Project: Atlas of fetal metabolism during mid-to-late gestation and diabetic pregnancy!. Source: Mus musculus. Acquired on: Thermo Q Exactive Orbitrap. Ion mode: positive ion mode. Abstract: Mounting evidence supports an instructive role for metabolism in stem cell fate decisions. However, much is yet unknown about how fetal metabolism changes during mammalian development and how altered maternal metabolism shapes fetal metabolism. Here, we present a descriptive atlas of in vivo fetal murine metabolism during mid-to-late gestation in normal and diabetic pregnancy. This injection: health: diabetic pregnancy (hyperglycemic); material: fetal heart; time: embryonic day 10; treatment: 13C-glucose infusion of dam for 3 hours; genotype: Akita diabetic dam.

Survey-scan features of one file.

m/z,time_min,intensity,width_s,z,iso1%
175.071,5.61,1.5e5,25,-,-
422.105,5.61,1.5e5,22,1,18
529.219,5.61,1.3e5,19,-,-
356.218,5.61,1.2e5,18,-,-
118.091,5.61,1.1e5,18,-,-
200.978,5.61,1.0e5,21,-,-
224.113,5.61,9.9e4,34,-,-
222.097,5.61,8.6e4,37,-,-
318.112,5.61,7.0e4,16,-,-
318.195,5.61,6.3e4,16,-,-
212.082,5.61,6.2e4,44,-,-
432.069,5.61,6.2e4,28,-,-
656.149,5.61,5.5e4,37,-,-
616.176,5.61,3.7e4,132,1,50
192.087,5.61,3.4e4,22,-,-
192.123,5.61,3.4e4,34,-,-
348.202,5.61,3.2e4,12,-,-
754.384,5.61,3.0e4,15,-,-
155.056,5.61,2.7e4,15,-,-
278.124,5.61,2.6e4,19,-,-
286.115,5.61,2.4e4,28,-,-
605.030,5.61,2.3e4,31,-,-
118.053,5.66,1.7e5,18,-,-
212.013,5.66,1.4e5,22,-,-
118.082,5.66,1.1e5,22,-,-
282.083,5.66,1.1e5,25,-,-
147.076,5.66,1.1e5,34,-,-
189.112,5.66,7.3e4,25,-,-
306.191,5.66,6.4e4,12,-,-
212.179,5.66,6.3e4,79,-,-
352.171,5.66,6.3e4,15,-,-
327.122,5.66,5.7e4,15,-,-
235.093,5.66,5.4e4,25,-,-
198.124,5.66,5.4e4,31,-,-
171.102,5.66,5.1e4,19,-,-
238.107,5.66,5.0e4,53,-,-
341.174,5.66,4.9e4,22,-,-
216.123,5.66,4.8e4,38,-,-
250.140,5.66,4.1e4,12,-,-
320.170,5.66,4.1e4,19,-,-
500.082,5.66,4.0e4,19,-,-
201.124,5.66,3.8e4,37,-,-
127.050,5.66,3.5e4,15,-,-
292.150,5.66,3.4e4,12,-,-
212.054,5.66,3.2e4,12,-,-
272.089,5.66,3.2e4,12,-,-
667.088,5.66,2.9e4,34,-,-
84.081,5.66,2.5e4,22,-,-
231.123,5.66,2.5e4,31,-,-
421.131,5.66,2.4e4,22,-,-
452.322,5.66,2.4e4,44,-,-
120.093,5.66,2.3e4,19,-,-
169.122,5.66,1.6e4,25,-,-
188.092,5.71,1.8e5,28,1,13
118.050,5.71,1.5e5,22,-,-
118.102,5.71,1.0e5,19,-,-
212.132,5.71,9.0e4,37,-,-
100.040,5.71,8.2e4,25,-,-
358.106,5.71,6.1e4,25,-,-
155.010,5.71,2.9e4,25,-,-
190.071,5.71,2.8e4,22,-,-
117.068,5.76,1.7e5,9,-,-
194.102,5.76,1.2e5,63,-,-
394.093,5.76,9.6e4,19,-,-
245.016,5.76,7.3e4,60,-,-
270.074,5.76,2.7e4,16,-,-
404.985,5.76,2.7e4,28,-,-
90.092,5.76,2.5e4,102,-,-
589.220,5.76,2.2e4,12,-,-
422.182,5.76,2.2e4,34,-,-
160.108,5.76,1.6e4,12,-,-
113.108,5.81,1.0e5,25,-,-
203.139,5.81,1.0e5,28,-,-
327.008,5.81,7.9e4,56,-,-
420.089,5.81,4.6e4,19,-,-
350.155,5.81,3.8e4,16,-,-
290.134,5.81,2.6e4,16,-,-
196.060,5.81,1.8e4,13,-,-
355.205,5.81,1.7e4,16,-,-
267.120,5.86,1.2e5,19,-,-
482.155,5.86,1.0e5,31,1,22
400.115,5.86,1.0e5,25,-,-
325.106,5.86,5.3e4,19,-,-
257.074,5.86,3.2e4,28,-,-
419.093,5.86,1.8e4,13,-,-
309.147,5.92,6.8e4,25,-,-
198.089,5.92,4.6e4,41,-,-
456.103,5.92,4.3e4,25,-,-
113.035,5.92,4.0e4,29,-,-
786.162,5.92,3.5e4,22,-,-
260.197,5.92,3.1e4,35,-,-
129.139,5.92,3.0e4,19,-,-
376.117,5.92,2.2e4,22,-,-
174.039,5.92,1.9e4,19,-,-
189.123,5.97,2.1e5,25,1,9
354.202,5.97,1.1e5,28,-,-
286.176,5.97,1.0e5,29,-,-
150.113,5.97,8.8e4,16,-,-
201.160,5.97,8.2e4,16,-,-
212.127,5.97,7.9e4,54,-,-
117.107,5.97,7.6e4,13,-,-
216.087,5.97,6.1e4,38,-,-
343.234,5.97,5.9e4,22,-,-
397.342,5.97,5.8e4,13,-,-
752.368,5.97,5.3e4,28,1,40
174.149,5.97,4.8e4,25,-,-
602.360,5.97,4.7e4,19,-,-
200.145,5.97,3.8e4,10,-,-
731.238,5.97,3.5e4,19,-,-
360.079,5.97,3.4e4,19,-,-
253.116,5.97,3.3e4,19,-,-
252.144,5.97,3.0e4,131,-,-
371.122,5.97,2.7e4,26,-,-
300.201,5.97,1.7e4,54,-,-
173.092,6.03,1.8e5,32,-,-
284.099,6.03,9.1e4,38,-,-
160.035,6.03,8.4e4,25,-,-
219.019,6.03,7.6e4,29,-,-
229.191,6.03,6.0e4,29,-,-
498.280,6.03,4.4e4,25,-,-
382.126,6.03,3.1e4,19,-,-
220.093,6.03,2.2e4,35,-,-
116.082,6.08,1.6e5,29,-,-
248.124,6.08,7.9e4,22,-,-
116.170,6.08,6.8e4,29,-,-
215.175,6.08,6.5e4,25,-,-
154.027,6.08,6.2e4,22,-,-
219.134,6.08,5.4e4,32,-,-
147.044,6.08,5.2e4,26,-,-
354.079,6.08,4.1e4,25,-,-
119.049,6.08,4.1e4,22,-,-
297.144,6.08,3.8e4,16,-,-
306.081,6.08,3.5e4,29,-,-
445.165,6.08,3.5e4,54,-,-
172.120,6.08,2.8e4,19,-,-
332.170,6.08,2.6e4,29,-,-
120.102,6.08,2.3e4,16,-,-
249.196,6.08,1.7e4,51,-,-
146.081,6.13,1.7e5,32,-,-
226.045,6.13,8.5e4,22,-,-
122.085,6.13,8.0e4,26,-,-
234.133,6.13,6.4e4,48,-,-
204.063,6.13,5.8e4,26,-,-
393.169,6.13,4.0e4,32,-,-
123.044,6.13,3.9e4,32,-,-
247.071,6.13,3.7e4,19,-,-
288.203,6.13,3.6e4,29,-,-
422.158,6.13,2.5e4,29,-,-
162.070,6.13,2.2e4,26,-,-
168.123,6.13,2.1e4,101,-,-
358.227,6.13,2.1e4,51,-,-
163.039,6.13,2.0e4,32,-,-
165.055,6.18,2.4e5,29,1,11
143.082,6.18,1.7e5,29,-,-
155.154,6.18,1.7e5,29,-,-
115.051,6.18,9.8e4,29,-,-
160.139,6.18,5.9e4,23,-,-
369.213,6.18,5.4e4,29,-,-
116.144,6.18,5.1e4,29,-,-
160.186,6.18,4.6e4,26,-,-
338.075,6.18,3.8e4,23,-,-
279.101,6.18,3.6e4,29,-,-
154.044,6.18,3.4e4,179,-,-
166.098,6.18,1.9e4,60,-,-
162.169,6.24,2.3e5,19,-,-
162.097,6.24,2.1e5,16,-,-
160.126,6.24,7.4e4,23,-,-
182.191,6.24,7.1e4,42,-,-
231.063,6.24,5.4e4,26,-,-
244.129,6.24,5.3e4,32,-,-
364.092,6.24,4.3e4,19,-,-
153.139,6.24,3.9e4,26,-,-
122.072,6.24,3.7e4,23,-,-
160.120,6.24,3.2e4,20,-,-
199.097,6.24,3.2e4,29,-,-
155.043,6.24,3.2e4,26,-,-
363.069,6.24,2.3e4,26,-,-
434.334,6.24,1.8e4,64,-,-
239.149,6.24,1.7e4,38,-,-
401.248,6.24,1.6e4,61,-,-
122.067,6.29,1.2e5,23,-,-
254.123,6.29,1.1e5,29,-,-
122.045,6.29,1.0e5,19,-,-
203.103,6.29,7.2e4,29,-,-
347.094,6.29,5.7e4,29,-,-
157.097,6.29,4.5e4,48,-,-
123.078,6.29,4.3e4,26,-,-
122.099,6.29,3.9e4,23,-,-
201.196,6.29,3.8e4,29,-,-
170.067,6.29,3.0e4,23,-,-
178.107,6.29,2.5e4,22,-,-
178.036,6.29,2.1e4,98,-,-
253.045,6.29,2.1e4,16,-,-
162.104,6.35,2.4e5,29,-,-
258.120,6.35,1.6e5,26,-,-
162.101,6.35,1.3e5,19,-,-
160.111,6.35,1.1e5,19,-,-
549.222,6.35,9.8e4,26,1,29
122.097,6.35,9.0e4,29,-,-
148.043,6.35,6.2e4,19,-,-
